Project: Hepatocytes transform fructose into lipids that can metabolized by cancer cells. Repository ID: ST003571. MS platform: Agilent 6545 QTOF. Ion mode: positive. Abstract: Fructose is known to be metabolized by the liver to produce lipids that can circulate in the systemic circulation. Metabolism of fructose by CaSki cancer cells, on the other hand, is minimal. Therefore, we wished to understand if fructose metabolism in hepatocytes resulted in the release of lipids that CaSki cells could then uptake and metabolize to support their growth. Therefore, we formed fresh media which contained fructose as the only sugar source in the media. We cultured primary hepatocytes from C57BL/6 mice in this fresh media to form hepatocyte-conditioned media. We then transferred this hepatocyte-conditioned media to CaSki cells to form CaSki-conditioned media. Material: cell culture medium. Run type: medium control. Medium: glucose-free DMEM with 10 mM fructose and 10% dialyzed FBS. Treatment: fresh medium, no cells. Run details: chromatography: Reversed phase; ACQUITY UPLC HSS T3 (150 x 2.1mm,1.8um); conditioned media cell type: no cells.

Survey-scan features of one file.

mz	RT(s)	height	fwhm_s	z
352.3	248	1.4e3	8	1
335.3	249	1.4e3	9	1
447.2	251	5.9e2	7	-
550.9	252	1.8e3	239	-
291.3	253	1.3e3	7	-
232.2	257	2.8e3	6	1
284.3	263	5.6e2	9	-
369.1	265	1.4e3	9	1
529.4	267	1.0e3	14	1
766.5	268	5.8e2	9	1
515.4	268	1.0e3	16	1
496.3	270	1.3e3	8	-
722.5	272	7.4e2	12	1
644.5	276	6.2e2	16	-
249.1	278	9.6e2	9	-
506.3	278	2.2e3	8	1
748.8	278	1.3e3	35	-
369.1	278	9.2e2	8	1
489.2	279	7.3e3	8	1
590.3	279	2.2e3	8	1
678.5	279	9.7e2	10	-
369.2	279	9.5e2	8	1
600.5	279	8.8e2	14	1
576.3	279	9.8e3	8	1
634.5	282	1.1e3	10	1
283.3	284	8.6e2	14	-
556.4	285	1.2e3	15	-
590.4	287	1.2e3	10	1
283.3	288	7.7e2	4	-
512.4	294	1.3e3	14	-
468.4	295	1.2e3	15	-
546.4	295	1.0e3	9	-
496.3	296	7.9e3	8	1
502.4	299	8.8e2	10	1
908.6	299	5.5e2	15	-
282.3	301	5.5e3	33	-
424.4	304	9.9e2	16	-
283.3	309	1.2e3	10	-
748.8	310	1.2e3	35	-
380.3	310	6.9e2	15	-
312.3	310	8.2e2	9	-
281.2	316	1.5e3	11	-
321.2	317	1.1e3	12	1
658.5	321	6.6e2	24	-
522.4	323	1.2e3	10	1
293.3	324	8.5e2	8	-
283.3	326	1.4e3	24	-
614.5	326	8.2e2	27	-
282.3	330	5.6e3	22	-
328.4	335	7.4e2	14	-
321.2	338	9.9e2	9	-
570.5	338	1.1e3	24	-
526.4	340	1.2e3	24	-
748.8	341	1.1e3	24	-
482.4	347	1.2e3	26	-
314.2	348	8.1e2	6	-
286.3	349	5.8e2	9	-
321.2	350	1.0e3	7	-
283.3	351	1.2e3	15	-
438.4	355	9.4e2	26	-
394.4	357	6.2e2	26	-
748.8	359	1.1e3	16	-
357.4	359	6.0e2	14	-
356.4	361	2.0e3	12	-
283.3	361	1.3e3	5	-
328.4	363	9.4e2	14	-
310.3	364	1.1e3	14	-
220.2	376	7.1e2	7	-
770.8	376	1.1e3	529	-
336.3	376	5.5e2	9	-
396.9	378	1.9e3	587	-
576.3	383	1.5e3	7	1
590.3	384	9.8e2	7	1
433.2	384	8.3e2	6	-
614.5	388	6.0e2	13	-
748.8	391	1.0e3	6	-
526.4	394	9.6e2	13	1
968.8	395	6.6e2	205	-
570.5	395	6.3e2	15	-
283.3	396	1.4e3	32	-
792.8	396	7.8e2	125	-
283.3	400	1.4e3	9	-
748.8	401	1.1e3	12	-
563.6	408	6.8e2	124	-
482.4	409	8.7e2	13	-
411.2	409	8.9e2	8	-
438.4	409	6.7e2	16	-
498.3	412	7.1e2	8	-
748.8	412	1.0e3	16	-
411.2	424	5.6e2	5	-
752.4	445	9.5e2	7	-
637.3	446	2.5e4	7	1
724.4	446	2.5e4	7	1
659.3	446	6.0e3	6	1
710.4	446	5.7e2	7	1
654.3	447	6.3e4	6	1
738.4	447	1.3e4	7	1
681.3	447	3.3e3	7	1
675.3	447	1.3e3	7	1
235.2	450	7.1e2	7	-
234.2	452	3.6e3	7	-
283.3	453	1.6e3	59	-
792.8	454	8.2e2	8	-
748.8	456	8.7e2	24	-
430.4	461	6.0e2	7	-
748.8	464	8.7e2	6	-
283.3	468	1.5e3	3	-
283.3	473	1.5e3	7	-
440.4	478	5.5e3	2	-
283.3	479	1.4e3	5	-
440.4	481	9.3e3	5	1
792.8	482	7.7e2	32	-
283.3	486	1.6e3	11	-
748.8	486	8.3e2	26	-
748.8	495	7.0e2	5	-
792.8	496	8.2e2	33	-
270.3	499	8.5e2	7	-
748.8	503	6.2e2	4	-
748.8	509	7.4e2	3	-
563.6	513	5.5e2	91	-
990.7	517	5.6e2	246	-
748.8	517	6.8e2	19	-
283.3	525	1.8e3	33	-
430.4	529	7.9e2	2	-
326.3	529	7.0e2	6	-
792.8	529	8.3e2	7	-
248.2	533	9.5e2	9	-
814.8	533	7.0e2	69	-
473.4	535	3.5e3	7	1
408.3	535	2.0e3	7	1
228.2	535	1.6e3	7	-
487.4	535	1.3e3	7	1
430.4	535	1.2e3	9	-
193.2	535	5.5e2	8	-
424.3	537	8.5e2	7	-
748.8	537	6.8e2	4	-
557.4	538	5.7e2	6	-
594.8	542	1.4e3	465	-
792.8	544	7.1e2	13	-
283.3	547	1.9e3	43	-
748.8	547	6.8e2	10	-
792.8	548	6.6e2	8	-
748.8	554	7.0e2	7	-
228.2	567	1.1e3	7	-
487.4	568	1.0e3	6	-
473.4	569	3.5e3	7	1
424.3	569	7.5e2	6	-
430.4	569	5.9e2	7	-
226.2	569	5.6e2	6	-
408.3	569	1.8e3	6	1
430.4	569	8.5e2	7	-
748.8	569	6.5e2	2	-
540.3	570	5.6e2	7	-
616.8	571	1.3e3	271	-
283.3	572	2.0e3	3	-
748.8	576	6.2e2	6	-
262.3	578	6.6e2	7	-
792.8	580	7.6e2	33	-
748.8	581	7.4e2	5	-
748.8	586	6.5e2	10	-
792.8	589	7.2e2	19	-
792.8	608	6.9e2	4	-
418.9	611	1.7e3	463	-
220.9	612	3.0e3	540	-
408.3	612	6.7e2	10	-
256.3	612	2.2e3	13	-
282.3	613	1.4e4	11	1
262.3	613	2.1e3	6	1
304.3	614	2.3e3	7	-
280.3	614	1.2e3	13	-
284.3	615	3.3e3	7	1
430.4	616	1.2e3	10	-
563.6	617	6.5e2	10	-
748.8	618	5.9e2	8	-
725.5	621	5.6e2	10	-
792.8	625	7.4e2	23	-
458.4	625	5.8e2	5	-
703.5	627	7.0e2	9	1
681.5	633	7.4e2	10	1
682.0	634	6.5e2	9	-
310.3	635	1.1e3	6	-
660.0	636	6.8e2	8	-
659.5	638	9.2e2	10	1
638.0	643	8.3e2	9	-
637.5	643	1.1e3	7	1
616.0	649	7.1e2	7	-
615.5	649	1.1e3	10	-
792.8	650	5.6e2	4	-
616.5	652	5.8e2	44	-
594.4	653	5.6e2	7	-
593.9	654	7.1e2	9	-
593.4	655	1.3e3	7	-
792.8	656	6.6e2	6	-
469.4	658	7.7e2	3	-
571.4	661	1.3e3	9	1
468.4	661	6.0e3	7	1
298.3	661	2.1e3	7	-
571.9	661	8.0e2	7	-
792.8	663	6.9e2	6	-
276.3	664	8.9e2	6	-
